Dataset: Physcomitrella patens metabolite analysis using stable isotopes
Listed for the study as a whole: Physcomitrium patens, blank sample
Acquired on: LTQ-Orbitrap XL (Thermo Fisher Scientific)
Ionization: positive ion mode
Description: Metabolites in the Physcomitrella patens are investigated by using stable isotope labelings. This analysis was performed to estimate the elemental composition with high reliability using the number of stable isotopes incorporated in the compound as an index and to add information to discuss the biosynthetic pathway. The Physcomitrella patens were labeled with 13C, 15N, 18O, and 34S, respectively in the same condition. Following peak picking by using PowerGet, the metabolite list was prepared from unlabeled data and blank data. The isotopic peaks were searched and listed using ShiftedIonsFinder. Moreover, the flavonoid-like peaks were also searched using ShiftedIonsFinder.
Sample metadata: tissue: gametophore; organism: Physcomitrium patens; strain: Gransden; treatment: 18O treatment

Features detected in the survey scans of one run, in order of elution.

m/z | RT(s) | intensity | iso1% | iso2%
102.091 | 9 | 1.0e5 | - | -
113.964 | 9 | 7.4e4 | - | -
171.034 | 12 | 9.0e4 | - | -
141.959 | 19 | 1.0e5 | - | -
141.959 | 25 | 1.1e5 | - | -
130.008 | 25 | 8.7e4 | - | -
112.018 | 28 | 1.7e4 | - | -
102.034 | 42 | 6.5e4 | - | -
111.020 | 45 | 4.5e4 | - | -
130.008 | 54 | 8.6e4 | - | -
111.020 | 54 | 3.9e4 | - | -
132.004 | 56 | 7.9e4 | - | -
141.959 | 61 | 1.1e5 | - | -
156.966 | 64 | 3.1e4 | - | -
163.133 | 71 | 7.1e4 | - | -
110.020 | 83 | 1.7e5 | - | -
110.020 | 90 | 1.5e5 | - | -
110.020 | 105 | 1.4e5 | - | -
163.133 | 105 | 7.4e4 | - | -
110.020 | 120 | 1.3e5 | - | -
111.020 | 127 | 3.7e4 | - | -
141.959 | 132 | 9.3e4 | - | -
303.884 | 142 | 5.8e4 | - | -
149.956 | 142 | 4.2e4 | - | -
102.091 | 142 | 3.4e4 | - | -
112.018 | 142 | 2.4e4 | - | -
171.149 | 147 | 1.5e5 | - | -
119.107 | 152 | 5.0e4 | - | -
141.959 | 155 | 8.8e4 | - | -
102.034 | 160 | 4.9e4 | - | -
141.959 | 181 | 9.5e4 | - | -
119.107 | 194 | 5.3e4 | - | -
195.088 | 197 | 8.7e4 | - | -
171.149 | 202 | 1.4e5 | - | -
171.149 | 210 | 1.4e5 | - | -
250.991 | 210 | 1.9e4 | - | -
204.027 | 215 | 5.2e4 | 5 | -
230.985 | 215 | 1.8e4 | - | -
141.959 | 218 | 9.9e4 | 2 | -
158.961 | 233 | 1.2e5 | - | -
176.032 | 233 | 1.8e4 | - | -
182.985 | 236 | 1.4e5 | - | -
171.149 | 239 | 1.3e5 | - | -
204.027 | 241 | 5.6e4 | - | -
102.091 | 241 | 2.3e4 | - | -
141.959 | 249 | 8.9e4 | - | -
250.051 | 252 | 2.4e4 | 6 | 7
141.959 | 255 | 1.1e5 | - | -
163.133 | 255 | 6.8e4 | - | -
279.004 | 255 | 2.8e4 | - | -
191.954 | 255 | 2.7e4 | - | -
171.149 | 258 | 1.3e5 | - | -
156.014 | 271 | 9.5e4 | - | -
102.034 | 274 | 1.7e5 | - | -
149.953 | 274 | 1.6e5 | - | -
272.942 | 275 | 1.3e5 | 12 | 14
192.062 | 275 | 1.3e5 | - | -
151.039 | 275 | 1.0e5 | 9 | 19
151.030 | 275 | 9.7e4 | - | -
112.068 | 275 | 7.2e4 | - | -
152.032 | 275 | 7.0e4 | - | -
248.157 | 275 | 2.6e4 | 32 | -
244.947 | 275 | 2.4e4 | - | -
168.025 | 275 | 2.3e4 | - | -
151.009 | 275 | 2.3e4 | - | -
140.028 | 275 | 2.2e4 | - | -
151.020 | 275 | 2.1e4 | - | -
243.988 | 275 | 2.0e4 | - | -
151.047 | 275 | 2.0e4 | - | -
161.011 | 275 | 1.9e4 | - | -
202.038 | 275 | 1.8e4 | - | -
151.017 | 275 | 1.8e4 | - | -
192.094 | 275 | 1.7e4 | - | -
111.039 | 275 | 1.7e4 | - | -
158.012 | 277 | 1.7e5 | - | -
200.973 | 277 | 1.5e5 | 18 | 26
187.082 | 277 | 1.5e5 | 5 | 11
155.030 | 277 | 1.4e5 | 9 | 14
114.988 | 277 | 1.2e5 | 14 | 9
267.929 | 277 | 1.2e5 | - | -
309.974 | 277 | 1.2e5 | - | -
139.527 | 277 | 1.1e5 | - | -
308.955 | 277 | 1.0e5 | - | -
337.969 | 277 | 9.8e4 | - | -
423.955 | 277 | 8.9e4 | - | -
218.984 | 277 | 8.9e4 | 23 | 22
174.025 | 277 | 8.4e4 | - | -
281.944 | 277 | 6.5e4 | - | -
425.952 | 277 | 6.3e4 | - | -
255.939 | 277 | 6.2e4 | 16 | 13
228.108 | 277 | 5.9e4 | 11 | -
283.026 | 277 | 5.9e4 | 25 | 19
268.948 | 277 | 5.5e4 | 30 | 50
269.011 | 277 | 5.4e4 | - | -
140.962 | 277 | 5.2e4 | - | -
424.955 | 277 | 5.2e4 | - | -
130.522 | 277 | 5.1e4 | - | -
170.047 | 277 | 5.1e4 | - | -
310.975 | 277 | 5.0e4 | - | -
280.993 | 277 | 4.9e4 | - | -
198.042 | 277 | 4.7e4 | 18 | -
114.004 | 277 | 4.6e4 | - | -
157.017 | 277 | 4.4e4 | - | -
311.972 | 277 | 4.2e4 | - | -
283.941 | 277 | 3.9e4 | - | -
146.030 | 277 | 3.6e4 | - | -
296.965 | 277 | 3.5e4 | - | -
182.962 | 277 | 3.5e4 | - | -
269.995 | 277 | 3.5e4 | - | -
410.923 | 277 | 3.4e4 | - | -
215.993 | 277 | 3.2e4 | - | -
126.937 | 277 | 2.9e4 | - | -
197.744 | 277 | 2.9e4 | - | -
349.919 | 277 | 2.9e4 | - | -
339.967 | 277 | 2.9e4 | - | -
353.947 | 277 | 2.9e4 | - | -
240.917 | 277 | 2.8e4 | - | -
160.993 | 277 | 2.7e4 | - | -
170.066 | 277 | 2.7e4 | - | -
130.965 | 277 | 2.7e4 | - | -
102.536 | 277 | 2.6e4 | - | -
295.969 | 277 | 2.6e4 | - | -
254.942 | 277 | 2.5e4 | - | -
119.076 | 277 | 2.5e4 | - | -
257.977 | 277 | 2.4e4 | - | -
188.625 | 277 | 2.3e4 | - | -
281.908 | 277 | 2.3e4 | - | -
342.088 | 277 | 2.3e4 | - | -
188.633 | 277 | 2.3e4 | - | -
198.940 | 277 | 2.3e4 | - | -
188.986 | 277 | 2.2e4 | - | -
188.629 | 277 | 2.2e4 | - | -
286.958 | 277 | 2.2e4 | - | -
188.619 | 277 | 2.2e4 | - | -
188.644 | 277 | 2.1e4 | - | -
285.939 | 277 | 2.1e4 | - | -
188.622 | 277 | 2.0e4 | - | -
185.023 | 277 | 2.0e4 | - | -
188.636 | 277 | 2.0e4 | - | -
188.640 | 277 | 1.9e4 | - | -
131.521 | 277 | 1.7e4 | - | -
181.988 | 279 | 5.9e4 | - | -
143.997 | 279 | 5.0e4 | - | -
279.911 | 279 | 4.2e4 | - | -
110.006 | 279 | 3.9e4 | - | -
162.563 | 279 | 3.8e4 | 26 | -
150.494 | 279 | 3.1e4 | - | -
213.018 | 279 | 3.0e4 | - | -
110.003 | 279 | 2.8e4 | - | -
119.014 | 279 | 2.5e4 | - | -
151.044 | 279 | 2.5e4 | - | -
167.963 | 279 | 2.1e4 | - | -
148.976 | 279 | 1.9e4 | - | -
141.959 | 281 | 1.4e5 | - | -
122.532 | 281 | 1.4e5 | - | -
151.026 | 281 | 2.2e4 | - | -
122.586 | 285 | 4.3e4 | - | -
227.983 | 287 | 1.3e5 | 4 | -
199.988 | 287 | 1.1e5 | - | -
111.020 | 287 | 6.7e4 | - | -
184.986 | 287 | 5.8e4 | - | -
191.954 | 287 | 4.8e4 | - | -
279.004 | 287 | 4.3e4 | - | -
209.964 | 287 | 3.7e4 | - | -
230.985 | 287 | 3.4e4 | - | -
233.980 | 287 | 3.0e4 | - | -
163.940 | 287 | 2.9e4 | - | -
112.018 | 287 | 2.4e4 | - | -
236.939 | 287 | 2.3e4 | - | -
250.991 | 287 | 2.1e4 | - | -
145.930 | 287 | 1.7e4 | - | -
139.098 | 293 | 3.1e4 | - | -
102.571 | 293 | 2.8e4 | - | -
212.176 | 296 | 1.4e5 | 10 | -
204.027 | 296 | 5.6e4 | 5 | -
436.342 | 296 | 5.3e4 | - | -
110.020 | 296 | 3.9e4 | - | -
371.316 | 296 | 3.7e4 | - | -
113.133 | 296 | 2.7e4 | - | -
392.288 | 298 | 3.9e4 | - | -
153.127 | 298 | 2.6e4 | - | -
227.035 | 298 | 2.1e4 | - | -
163.133 | 301 | 6.0e4 | 7 | -
130.086 | 304 | 1.6e5 | 4 | -
119.107 | 304 | 5.7e4 | 4 | -
179.070 | 304 | 5.5e4 | 7 | -
133.097 | 304 | 4.4e4 | - | -
250.051 | 304 | 3.9e4 | - | -
1092.383 | 304 | 3.5e4 | 55 | 19
176.032 | 304 | 1.9e4 | - | -
102.055 | 309 | 1.3e5 | - | -
960.340 | 309 | 1.3e5 | 35 | -
201.993 | 309 | 7.9e4 | - | -
203.997 | 309 | 4.7e4 | - | -
161.128 | 309 | 3.0e4 | - | -
429.240 | 311 | 7.2e4 | 22 | -
352.816 | 311 | 3.6e4 | - | -
202.030 | 313 | 1.4e5 | - | -
510.784 | 313 | 1.1e5 | - | -
140.011 | 313 | 1.1e5 | - | -
